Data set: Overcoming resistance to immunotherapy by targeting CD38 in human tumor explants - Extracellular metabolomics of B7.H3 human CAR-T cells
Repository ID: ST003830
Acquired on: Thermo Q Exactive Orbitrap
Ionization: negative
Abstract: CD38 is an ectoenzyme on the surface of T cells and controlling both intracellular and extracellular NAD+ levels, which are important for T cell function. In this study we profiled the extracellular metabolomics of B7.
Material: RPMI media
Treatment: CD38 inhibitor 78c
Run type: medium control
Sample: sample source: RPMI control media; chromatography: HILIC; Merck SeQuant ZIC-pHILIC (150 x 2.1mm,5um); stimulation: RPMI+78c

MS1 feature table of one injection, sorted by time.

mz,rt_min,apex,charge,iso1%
99.045,9.33,1.3e6,-,-
320.067,9.33,1.2e6,-,-
101.072,9.33,1.2e6,-,-
230.066,9.33,9.0e5,-,-
121.029,9.33,8.7e5,-,-
181.038,9.33,8.3e5,-,-
98.024,9.33,7.3e5,-,-
188.104,9.33,6.7e5,-,-
218.066,9.33,6.5e5,-,-
333.063,9.33,5.6e5,-,-
217.082,9.33,5.2e5,-,-
458.125,9.33,4.5e5,-,-
307.077,9.33,4.3e5,-,-
128.048,9.33,4.3e5,-,-
289.067,9.33,4.0e5,-,-
507.126,9.33,3.9e5,-,-
185.041,9.33,3.9e5,-,-
356.149,9.33,3.3e5,-,-
627.220,9.33,3.1e5,-,-
482.167,9.33,2.9e5,-,-
285.094,9.33,2.5e5,-,-
299.024,9.34,1.1e6,-,-
349.077,9.34,9.0e5,-,-
183.017,9.34,8.0e5,-,-
215.067,9.34,7.8e5,-,-
294.993,9.34,7.4e5,-,-
275.088,9.34,7.2e5,-,-
126.056,9.34,7.1e5,-,-
319.027,9.34,6.5e5,-,-
245.077,9.34,6.3e5,-,-
399.094,9.34,6.1e5,-,-
145.082,9.34,5.6e5,-,-
395.063,9.34,5.6e5,-,-
259.056,9.34,4.8e5,-,-
454.136,9.34,4.4e5,-,-
188.019,9.34,3.5e5,-,-
372.970,9.34,3.1e5,-,-
199.035,9.34,3.0e5,-,-
347.061,9.34,2.7e5,-,-
292.058,9.36,9.5e5,-,-
